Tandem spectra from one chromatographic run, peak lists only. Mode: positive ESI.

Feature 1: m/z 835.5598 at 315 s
313.2693   1%
391.2003   3%
479.1861   2%
575.4999   66%
649.5254   2%
650.5093   7%
775.4836   2%
800.5918   1%
817.5424   2%
817.5872   3%
835.5541   100%

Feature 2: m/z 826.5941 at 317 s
184.0733   14%
185.0750   1%
641.5162   4%
667.5331   1%
806.0211   2%
808.5849   55%
826.5871   100%

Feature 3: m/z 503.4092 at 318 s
177.0930   23%
191.1067   11%
203.1027   14%
289.2902   12%
401.3395   63%
415.3620   15%
419.3562   33%
425.3356   35%
429.3697   28%
443.3523   63%
461.3932   31%
485.3672   26%
485.4113   19%
503.4102   100%

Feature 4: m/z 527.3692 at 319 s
261.0725   5%
424.3220   3%
452.3230   2%
454.3428   4%
467.3493   38%
486.3597   3%
491.0435   3%
525.7225   2%
527.3693   100%

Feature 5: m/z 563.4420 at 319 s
59.0648   31%
191.1047   1%
439.3756   2%
487.3868   5%
503.4160   19%
545.4576   2%
563.4401   100%

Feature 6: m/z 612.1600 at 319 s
207.0299   15%
223.0633   19%
223.0779   9%
267.0040   8%
281.0503   100%
297.0808   55%
299.0660   30%
355.0706   95%
357.0617   4%
371.1071   6%
373.0811   8%
595.1277   6%
595.1376   38%
612.1646   58%

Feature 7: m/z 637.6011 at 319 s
59.0630   15%
157.0875   2%
195.0390   4%
429.3814   4%
525.1909   13%
530.4976   9%
535.4084   4%
547.5117   8%
547.5318   34%
577.3467   7%
581.2416   31%
619.4996   5%
637.5983   100%

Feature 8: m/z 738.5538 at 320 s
184.0735   6%
293.2087   24%
411.3090   19%
465.2824   30%
540.4736   11%
549.4144   7%
549.4838   3%
597.4916   3%
605.4751   33%
605.5170   3%
703.5000   8%
721.5194   5%
721.5483   8%
738.5551   100%

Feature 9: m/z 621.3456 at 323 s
223.0504   3%
225.0688   3%
229.1009   3%
239.0851   2%
279.1137   3%
335.1795   2%
337.1949   2%
397.0584   2%
415.1797   6%
453.1240   4%
509.1816   10%
565.2504   8%
619.3939   2%
621.3452   100%

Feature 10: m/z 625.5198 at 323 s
116.9685   9%
195.0362   100%
339.2886   6%
431.3518   5%
625.5190   40%

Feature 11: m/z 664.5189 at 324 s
116.9679   15%
184.0687   7%
195.0353   59%
217.0212   5%
253.1453   10%
337.2726   19%
349.2455   8%
367.2497   15%
470.3598   14%
611.4647   20%
629.4749   49%
629.5066   7%
647.4892   12%
664.5153   100%

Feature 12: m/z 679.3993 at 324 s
59.0611   23%
59.0665   8%
59.0723   6%
184.0773   26%
232.9839   4%
277.1116   17%
341.2358   19%
662.5194   6%
679.3962   100%

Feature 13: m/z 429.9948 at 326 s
137.0960   9%
149.0959   16%
163.1111   26%
165.0910   100%
175.1107   8%
177.0911   15%
191.1066   18%
205.1220   21%
219.1381   12%
233.1524   7%
289.2153   6%
303.2317   7%
401.3408   10%
411.3610   7%

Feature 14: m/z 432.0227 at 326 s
151.0747   30%
165.0549   10%
165.0902   19%
166.0942   9%
167.0701   100%
177.0907   10%
181.0861   9%
189.0914   10%
193.0863   16%
203.1050   11%
207.1029   27%
221.1184   11%
403.3568   15%
413.3396   25%

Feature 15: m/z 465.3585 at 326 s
138.0664   3%
163.1115   2%
165.0897   7%
166.0618   21%
166.0943   5%
167.0693   6%
402.3477   5%
429.3713   3%
430.3763   84%
431.0050   2%
432.3595   100%
465.3559   17%

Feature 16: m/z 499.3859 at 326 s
151.0784   2%
167.0710   11%
179.1009   6%
195.1025   2%
207.0979   7%
373.9710   3%
431.3510   100%
431.3779   5%
499.3830   35%

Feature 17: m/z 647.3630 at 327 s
187.0355   17%
201.0446   2%
217.0170   7%
453.3339   100%
647.3629   43%

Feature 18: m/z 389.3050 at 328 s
116.9688   38%
134.9787   4%
152.9887   2%
195.0367   100%
329.0085   2%
371.0551   19%
389.3057   5%

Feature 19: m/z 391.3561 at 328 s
116.9676   19%
117.9761   4%
125.0605   30%
134.9746   5%
149.0236   99%
167.0321   15%
195.0349   31%
196.0403   16%
197.0434   25%
279.1606   13%
373.0620   6%
373.0736   4%
373.3379   4%
391.3569   100%

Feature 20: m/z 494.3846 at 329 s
139.0610   3%
187.0336   8%
389.3388   2%
405.3665   3%
416.3631   2%
419.3495   8%
435.3770   7%
447.3508   6%
448.3864   2%
453.3336   20%
453.3905   36%
465.3685   4%
476.3762   15%
494.3814   100%

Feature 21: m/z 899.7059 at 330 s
184.0724   31%
453.3352   100%
453.3948   58%
601.5180   20%
602.5220   57%
704.5180   30%
705.5274   70%
811.5705   18%
839.5158   15%
881.5974   19%
881.6144   15%
881.6442   11%
882.7670   19%
896.6583   15%

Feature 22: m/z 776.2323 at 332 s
223.0636   7%
266.9994   7%
281.0509   19%
297.0822   8%
341.0183   16%
355.0699   44%
371.1013   47%
415.0374   4%
429.0883   24%
445.1208   27%
503.1063   18%
519.1403   7%
741.1954   17%
776.2335   100%

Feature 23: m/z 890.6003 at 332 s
327.2899   6%
387.2913   10%
389.3053   14%
613.5196   100%
855.5519   4%
873.5554   18%
890.5896   44%

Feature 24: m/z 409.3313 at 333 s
57.0741   14%
71.0883   12%
151.0740   27%
165.0901   13%
177.0900   19%
179.1057   14%
191.1063   18%
195.0347   17%
195.0961   9%
219.1373   17%
237.1495   12%
307.2340   9%
349.2693   10%
409.3318   100%

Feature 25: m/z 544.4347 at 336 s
57.0713   1%
57.0814   1%
121.0659   7%
147.0836   1%
165.0901   12%
209.1144   2%
209.1261   1%
233.1842   2%
277.2173   3%
303.1594   31%
303.1902   2%
415.2738   3%
542.7168   1%
544.4366   100%

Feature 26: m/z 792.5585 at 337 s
184.0723   5%
293.2107   6%
339.2906   20%
463.3032   2%
465.3576   7%
493.2751   3%
493.3156   4%
519.3278   2%
603.5323   3%
631.4905   11%
651.5312   2%
757.5574   5%
775.5605   11%
792.5641   100%

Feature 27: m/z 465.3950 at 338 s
107.0888   7%
135.1151   4%
138.0653   6%
139.0723   8%
166.0614   9%
195.0304   14%
251.1923   5%
406.3773   20%
430.3994   17%
432.3592   34%
432.3800   7%
447.3592   14%
448.3838   3%
465.3968   100%

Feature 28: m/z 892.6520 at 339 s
293.2122   4%
389.3058   12%
547.3957   7%
559.3632   5%
565.4081   3%
593.3676   5%
625.5210   4%
631.4925   7%
717.4941   4%
833.4525   4%
841.6212   4%
857.6132   6%
875.5808   5%
892.6522   100%

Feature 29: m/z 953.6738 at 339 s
229.1086   1%
643.4639   3%
672.4040   1%
758.5603   3%
759.5634   3%
835.5704   1%
865.5460   2%
884.6573   1%
893.5171   1%
917.6365   2%
935.6679   14%
950.5824   1%
950.6410   1%
953.6741   100%

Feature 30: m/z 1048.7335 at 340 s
184.0732   6%
854.5706   85%
1030.7295   2%
1048.7301   100%

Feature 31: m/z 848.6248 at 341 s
293.2117   22%
457.2028   13%
505.3945   4%
521.3850   38%
575.3593   58%
575.5074   5%
605.4785   37%
629.4790   5%
665.5122   7%
761.4410   28%
789.5013   9%
813.5959   15%
831.5969   17%
848.6223   100%

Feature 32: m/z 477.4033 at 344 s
59.0633   44%
59.0778   7%
59.0876   3%
195.0351   6%
370.1286   8%
417.3645   8%
435.3405   8%
459.3453   6%
477.4000   100%

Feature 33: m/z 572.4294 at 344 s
165.0903   15%
165.1121   1%
331.2575   2%
373.3080   2%
414.4116   1%
428.0049   2%
428.2777   1%
429.3716   44%
447.3819   25%
526.4169   3%
526.4352   4%
554.4208   12%
554.4585   4%
572.4343   100%

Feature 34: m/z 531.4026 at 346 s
97.1000   3%
105.0008   7%
135.1299   2%
345.2202   4%
362.2754   11%
529.7245   15%
531.4087   100%

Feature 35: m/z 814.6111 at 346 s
125.0003   13%
166.0613   4%
184.0733   64%
184.8557   6%
185.0740   4%
264.2693   6%
468.3741   4%
502.4974   7%
628.5602   3%
629.5402   15%
673.5178   6%
755.4959   3%
756.5561   100%
796.5474   3%

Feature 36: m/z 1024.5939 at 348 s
184.0726   20%
830.5686   100%
1024.6005   19%

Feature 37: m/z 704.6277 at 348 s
86.0983   3%
125.0000   8%
184.0734   100%
184.8552   4%
185.0755   39%
686.5677   10%
702.3480   6%

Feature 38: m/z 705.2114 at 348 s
86.0972   3%
124.9997   7%
184.0728   100%
185.0759   22%
686.5674   5%

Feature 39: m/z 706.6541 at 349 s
124.9998   3%
184.0732   100%
185.0760   41%
186.0775   34%
187.0788   5%
688.5739   4%
704.3391   3%

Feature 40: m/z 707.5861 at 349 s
125.0004   1%
184.0732   29%
185.0763   13%
186.0776   15%
187.0795   3%
187.0961   1%
689.5849   1%
705.3496   1%
705.4185   1%
707.5865   100%

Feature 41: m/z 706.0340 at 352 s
86.0982   2%
125.0003   5%
184.0732   100%
185.0764   30%
186.0776   13%
687.5700   4%

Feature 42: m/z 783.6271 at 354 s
86.0985   2%
125.0002   6%
184.0737   100%
185.0762   32%
781.0865   13%

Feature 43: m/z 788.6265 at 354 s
184.0740   2%
603.5349   100%
647.5027   23%
788.6216   3%

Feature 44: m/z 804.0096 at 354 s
121.1037   4%
135.1184   4%
184.0731   11%
265.2517   4%
339.2899   6%
352.2820   7%
521.3574   8%
523.3772   4%
603.5355   100%
615.5002   4%
647.4911   16%
647.5195   5%
743.5677   4%
745.5486   10%

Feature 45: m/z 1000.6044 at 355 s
184.0732   8%
467.3734   2%
627.5383   5%
806.5671   100%
965.7047   2%
982.7010   3%

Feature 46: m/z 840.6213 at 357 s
184.0728   18%
627.5327   4%
653.5478   15%
654.5532   13%
655.5575   77%
782.5691   100%
822.6011   3%

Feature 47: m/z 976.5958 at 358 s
184.0730   12%
782.5714   100%
923.6982   3%
976.6061   27%

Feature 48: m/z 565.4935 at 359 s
59.0647   38%
59.0742   10%
59.0809   8%
116.9670   20%
147.1189   12%
195.0300   14%
195.0401   12%
371.0530   33%
429.3767   28%
489.4307   21%
489.4529   24%
530.4283   53%
547.4237   23%
565.4924   100%

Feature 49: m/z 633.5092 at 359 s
179.1423   9%
277.2165   11%
339.2888   13%
351.2529   8%
613.5314   3%
615.4989   100%
633.5038   52%

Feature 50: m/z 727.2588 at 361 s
124.9998   12%
184.0740   100%
185.0802   5%
187.0235   3%
585.4971   3%
601.5179   3%

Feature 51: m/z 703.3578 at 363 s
124.9998   4%
184.0734   100%
355.0700   3%
561.4875   2%
562.4858   22%
615.4928   4%
685.5640   6%
701.3697   5%

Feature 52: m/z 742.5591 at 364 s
184.0727   6%
599.5032   12%
600.5065   14%
601.5092   100%

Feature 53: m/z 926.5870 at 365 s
184.0730   13%
732.5541   100%
926.5840   27%

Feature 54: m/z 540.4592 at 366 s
72.0451   15%
243.1952   82%
263.2319   10%
264.2640   5%
265.2774   10%
337.2732   100%
337.3029   5%
469.2709   41%
505.3977   13%
505.4147   68%
505.4352   97%
522.5267   46%
523.4308   7%

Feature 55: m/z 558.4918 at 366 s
57.0775   3%
238.2482   2%
284.2481   2%
302.2458   17%
389.3055   48%
389.3291   6%
476.4778   6%
494.4944   67%
494.5218   6%
540.4979   20%
558.4918   100%

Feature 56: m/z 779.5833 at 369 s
184.0732   44%
185.0777   3%
592.5395   3%
594.5436   3%
604.5414   7%
606.5595   3%
624.5099   5%
625.5195   4%
638.5267   6%
721.5284   5%
758.5662   54%
759.5759   47%
762.5685   3%
779.5799   100%

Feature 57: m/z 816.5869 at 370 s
184.0732   34%
629.5410   5%
630.5502   2%
630.5800   3%
631.5587   22%
675.5258   2%
758.5692   100%
816.5840   88%

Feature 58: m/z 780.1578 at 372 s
124.9990   27%
166.0643   5%
184.0729   100%
184.8565   7%
184.9714   3%
185.8499   3%
478.3318   6%
496.3401   6%
502.3260   3%
575.5021   6%
758.5655   69%
758.6152   4%
759.5790   19%
760.5849   13%

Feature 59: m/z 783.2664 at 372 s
86.0978   3%
124.9999   5%
184.0733   100%
185.0753   3%

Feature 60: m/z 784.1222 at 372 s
86.0985   2%
125.0001   5%
184.0733   100%
185.0758   15%

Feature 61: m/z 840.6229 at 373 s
184.0729   17%
653.5447   5%
654.5505   9%
655.5572   49%
699.5266   2%
782.5679   100%
840.6270   13%

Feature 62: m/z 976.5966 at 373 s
184.0728   11%
613.4850   3%
782.5665   100%
941.7235   3%
976.6002   20%

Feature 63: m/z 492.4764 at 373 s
224.2359   3%
236.2339   41%
254.2574   12%
264.2692   100%
474.4707   4%
492.4738   75%

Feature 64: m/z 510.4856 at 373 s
224.2377   10%
236.2347   45%
254.2503   7%
264.2647   46%
282.2810   9%
474.4599   6%
492.4753   100%
492.5111   5%
510.4832   3%

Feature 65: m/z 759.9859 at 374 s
86.0985   3%
125.0005   7%
184.0738   100%
185.0761   24%
757.1607   5%

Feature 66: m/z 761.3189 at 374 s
86.0984   2%
124.9998   8%
184.0734   100%
185.0765   33%
186.0780   16%
758.1690   3%
759.5691   7%

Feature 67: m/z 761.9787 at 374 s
86.0977   2%
125.0013   5%
184.0739   100%
185.0765   40%
186.0776   29%
187.0808   4%
759.1553   3%

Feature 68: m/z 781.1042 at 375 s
146.9828   5%
147.1182   4%
155.0280   5%
184.0733   37%
465.2367   6%
575.5086   19%
576.5000   2%
597.4967   64%
721.4782   100%
722.5112   13%
758.5556   3%
778.0690   8%

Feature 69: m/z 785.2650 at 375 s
86.0977   2%
125.0006   5%
166.0630   2%
184.0735   100%
185.0765   22%
186.0787   9%
478.3292   5%
502.3244   3%
782.0703   3%
783.5630   9%

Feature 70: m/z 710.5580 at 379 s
203.1787   5%
252.2672   4%
265.2530   6%
293.2065   10%
350.2455   47%
361.2746   100%
383.3157   8%
413.2927   6%
437.2937   9%
484.2774   6%
569.4929   23%
575.4985   8%
605.4841   12%
693.5267   7%

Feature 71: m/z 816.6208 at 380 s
124.9997   4%
184.0725   41%
522.3575   4%
526.3361   5%
629.5519   12%
630.5543   17%
631.5566   100%
675.5255   4%
758.5681   41%
808.5819   20%

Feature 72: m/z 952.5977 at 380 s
184.0726   15%
277.2185   3%
589.4810   3%
607.4930   2%
758.5698   100%
881.6937   2%

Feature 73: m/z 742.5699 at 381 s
313.2740   4%
314.2778   6%
315.2802   3%
575.5020   3%
599.5029   9%
600.5056   14%
601.5106   100%

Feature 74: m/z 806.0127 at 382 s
125.0005   23%
166.0647   7%
184.0733   100%
184.8530   7%
185.0751   3%
185.1989   5%
502.3160   5%
504.3413   9%
522.3692   9%
601.5037   11%
747.5674   4%
782.1170   6%
784.5838   97%
785.5735   6%

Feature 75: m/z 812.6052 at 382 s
184.0729   9%
185.0769   3%
186.0784   2%
341.3053   11%
627.5352   100%

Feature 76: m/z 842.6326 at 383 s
184.0726   9%
655.5667   11%
656.5703   19%
657.5739   100%
784.5856   42%

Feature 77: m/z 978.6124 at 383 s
184.0726   13%
657.5734   2%
784.5864   100%
978.6205   21%

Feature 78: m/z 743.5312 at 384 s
184.0735   22%
313.2743   5%
314.2780   3%
315.2767   2%
599.5045   7%
600.5128   7%
601.5110   13%
602.5183   100%
743.5361   92%

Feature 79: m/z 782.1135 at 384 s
125.0046   5%
184.0737   100%
184.1029   3%
598.4766   9%

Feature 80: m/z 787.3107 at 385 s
125.0005   5%
184.0737   100%
185.0776   33%
186.0779   16%
784.1074   2%
785.5765   6%

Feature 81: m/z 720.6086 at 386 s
125.0000   3%
184.0729   100%
185.0771   11%
186.0768   3%
285.2442   18%
313.2728   20%
523.4722   38%
541.4805   17%
577.5087   4%
578.5185   2%
579.5118   5%
579.5448   3%
685.5396   2%
718.3137   2%

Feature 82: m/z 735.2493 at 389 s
86.0985   2%
125.0005   5%
184.0734   100%
185.0761   4%

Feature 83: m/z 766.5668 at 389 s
125.0002   3%
184.0736   53%
339.2899   13%
526.3291   4%
625.5190   97%
764.1389   5%
766.5698   100%

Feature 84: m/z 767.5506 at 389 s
125.0001   3%
184.0733   64%
185.0760   14%
339.2892   7%
340.2927   6%
527.3322   3%
625.5182   10%
626.5222   100%
765.1389   5%

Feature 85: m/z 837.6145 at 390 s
87.1014   1%
184.0725   12%
185.0759   3%
186.0781   3%
540.4067   2%
564.4022   2%
652.5367   10%
652.5803   2%
837.6113   100%

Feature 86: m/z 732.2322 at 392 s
86.0985   2%
125.0009   5%
184.0729   100%
185.0754   2%
713.5940   3%

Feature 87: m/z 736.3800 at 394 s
125.0005   4%
184.0736   100%
185.0766   29%
186.0779   9%
734.2421   3%

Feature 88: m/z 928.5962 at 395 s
184.0731   13%
734.5701   100%
928.6008   20%

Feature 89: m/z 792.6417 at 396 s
125.0000   3%
184.0737   100%
526.3282   4%
605.5493   2%
606.5558   4%
607.5575   18%
651.5350   27%
734.5708   5%
790.0704   3%

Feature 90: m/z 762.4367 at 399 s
124.9998   4%
184.0732   100%
185.0761   30%
186.0772   10%
760.1821   5%

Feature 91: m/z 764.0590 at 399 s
86.0977   3%
125.0006   5%
184.0730   100%
185.0759   40%
186.0776   28%
187.0822   4%
761.1884   3%

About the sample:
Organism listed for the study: Homo sapiens/Rattus norvegicus
Method: QTOF positive mode
Project: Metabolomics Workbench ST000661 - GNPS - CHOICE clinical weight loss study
